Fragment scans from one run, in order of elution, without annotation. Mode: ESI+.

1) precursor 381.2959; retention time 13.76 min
strong (>30%): 321.3129 335.2786 336.2724 349.2376 363.3576
medium (5-30%): 210.0837 283.3217 323.3939 339.3699 345.3365

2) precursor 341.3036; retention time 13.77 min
strong (>30%): 285.3516
medium (5-30%): 109.1462 123.1513 137.1608 151.1482 309.3320
weak (<5%): 125.1514 165.2015 187.1932 215.2077

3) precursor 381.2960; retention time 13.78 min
strong (>30%): 321.2682 349.2750 363.2268
medium (5-30%): 283.3006 323.2885 325.3366 335.2566 336.3505 345.2696 364.3128

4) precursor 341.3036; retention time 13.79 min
strong (>30%): 285.3388
medium (5-30%): 109.1234 111.1446 123.1269 125.1611 137.1263 151.1335 249.3077 309.3679
weak (<5%): 187.1155

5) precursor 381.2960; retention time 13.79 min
strong (>30%): 321.2500 335.1856 336.2848 345.3345 349.3722 363.3676
medium (5-30%): 210.0981 279.3081 305.3559 322.2249

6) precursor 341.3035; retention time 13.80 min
strong (>30%): 137.1682 151.1833 267.3251
medium (5-30%): 165.2052 187.1509 193.2065 201.1645 215.2314 309.3613 323.3380

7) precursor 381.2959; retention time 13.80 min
strong (>30%): 321.2779 345.3267 349.2526 363.3658
medium (5-30%): 210.1370 283.3419 305.3355 325.2655 335.3688 336.3955

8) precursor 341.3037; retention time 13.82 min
strong (>30%): 109.1296 123.1258 137.1522 151.1957 249.2864 309.3561
medium (5-30%): 165.1913 187.1501 201.1660 215.2287

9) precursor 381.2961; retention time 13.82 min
strong (>30%): 321.3246 335.3784 345.3612 349.2447 363.4011
medium (5-30%): 210.1042 305.3736 323.3282 336.3226 362.4137

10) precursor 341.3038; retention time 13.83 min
strong (>30%): 285.3339
medium (5-30%): 109.1289 123.1255 137.1165 151.1974 165.1561 249.3044 267.2990 309.3173
weak (<5%): 215.1754

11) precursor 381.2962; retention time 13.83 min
strong (>30%): 321.3563 335.3327 336.3315 345.2491
medium (5-30%): 210.0816 255.3163 305.3669 307.3473 349.2284 371.3871

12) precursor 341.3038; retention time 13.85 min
strong (>30%): 285.3287
medium (5-30%): 109.1412 111.1421 123.1277 137.0959 151.1548 249.3070 267.2763 309.2599
weak (<5%): 125.1287

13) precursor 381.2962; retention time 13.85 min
strong (>30%): 321.2747 345.2491 363.3485
medium (5-30%): 166.9631 323.3626 335.3605 336.3950 349.2785 350.2348 381.3010

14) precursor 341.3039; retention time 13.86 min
strong (>30%): 151.1924 165.1826 173.1418 179.2301 187.2394 201.1776 215.2300 229.2609 309.3401 323.3681

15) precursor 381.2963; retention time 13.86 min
strong (>30%): 321.3485 335.2527 345.2750 349.2147 363.3831
medium (5-30%): 210.0945 251.1250 280.2924 336.2912 364.2928

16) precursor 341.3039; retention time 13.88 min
strong (>30%): 109.1397 123.1652 137.1319 267.3315 309.3339
medium (5-30%): 151.1858 165.1693 187.1341 201.2142 323.3983

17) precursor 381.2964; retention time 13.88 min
strong (>30%): 321.2712 335.3427 345.3287 349.2572
medium (5-30%): 210.0805 305.3271 325.3162 336.3153 351.2676 353.4369

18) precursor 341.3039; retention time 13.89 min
strong (>30%): 187.1635 201.2330 277.3449 309.3671 323.3983
medium (5-30%): 139.1739 173.1847 179.1974 265.3214 291.3513

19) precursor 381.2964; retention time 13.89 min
strong (>30%): 321.3114 363.2707
medium (5-30%): 210.0989 255.2262 269.3305 325.3358 334.7908 336.4010 337.3671 345.3013

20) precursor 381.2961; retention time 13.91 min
strong (>30%): 321.2997 345.2038 349.3116 363.4162
medium (5-30%): 210.1734 323.3751 325.3112 335.3831 336.3319 364.4300

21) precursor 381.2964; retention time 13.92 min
strong (>30%): 321.3020 335.3263 345.2688 363.3935
medium (5-30%): 210.0583 305.2605 325.1017 337.2034 349.2108 364.4022

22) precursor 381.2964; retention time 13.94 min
strong (>30%): 321.2987 335.3703 345.2615 349.2492 363.4170
medium (5-30%): 210.0398 325.2101 336.3013 351.3383 353.3375

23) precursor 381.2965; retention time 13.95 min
strong (>30%): 321.2560 335.3335 345.2618 349.3492 363.3945
medium (5-30%): 269.2216 305.2928 325.1395 336.2978 364.2952

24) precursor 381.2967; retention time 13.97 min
strong (>30%): 321.2891 335.2285 345.2938 349.2809 363.3381
medium (5-30%): 210.1830 269.2629 305.3071 323.1927 336.3898

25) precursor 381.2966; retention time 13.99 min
strong (>30%): 321.3248 335.1882 345.2588 349.2060 363.3741
medium (5-30%): 210.0371 283.2162 305.3748 325.2559 336.2848

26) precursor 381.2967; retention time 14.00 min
strong (>30%): 321.2335 335.2751 345.2700 349.2310 363.4104
medium (5-30%): 210.0877 269.2623 283.2694 325.3668 336.2909

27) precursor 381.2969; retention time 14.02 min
strong (>30%): 321.3024 345.2622 349.2382 363.4153
medium (5-30%): 210.0777 305.3306 325.1559 335.2602 336.2579 353.3673

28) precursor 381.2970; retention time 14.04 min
strong (>30%): 321.3254 335.3309 345.2767 349.1981 363.4391
medium (5-30%): 210.1573 291.1546 325.2086 336.4152 337.2405

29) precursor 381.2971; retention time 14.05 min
strong (>30%): 321.2523 335.1921 345.2364 349.1927 363.2789
medium (5-30%): 210.1168 280.1944 325.2994 336.2469 337.3117

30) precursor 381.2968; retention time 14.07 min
strong (>30%): 321.3043 335.2953 345.3145 349.2360 363.3372
medium (5-30%): 210.0147 269.2462 280.2333 325.2296 336.2581

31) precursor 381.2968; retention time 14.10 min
strong (>30%): 321.2825 335.2252 345.2659 349.1434 363.3576
medium (5-30%): 210.0890 283.3481 305.2993 325.2476 336.2762

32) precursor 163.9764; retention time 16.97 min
strong (>30%): 131.9842 133.9557
medium (5-30%): 117.9783

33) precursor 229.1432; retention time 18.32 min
strong (>30%): 129.1009 147.0795 211.1401
medium (5-30%): 193.1270 197.0582
weak (<5%): 141.1206

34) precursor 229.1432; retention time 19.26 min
strong (>30%): 129.1041 147.0853 211.1534
medium (5-30%): 111.0854 193.1309

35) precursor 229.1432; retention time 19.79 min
strong (>30%): 129.1017 147.1125 211.1716
medium (5-30%): 111.1145 193.1577

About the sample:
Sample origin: Homo sapiens
Instrument: LTQ Orbitrap Velos (Thermo Scientific)
Preparation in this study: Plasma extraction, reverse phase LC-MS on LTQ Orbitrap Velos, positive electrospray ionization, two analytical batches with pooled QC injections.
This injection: material: maternal plasma
Title: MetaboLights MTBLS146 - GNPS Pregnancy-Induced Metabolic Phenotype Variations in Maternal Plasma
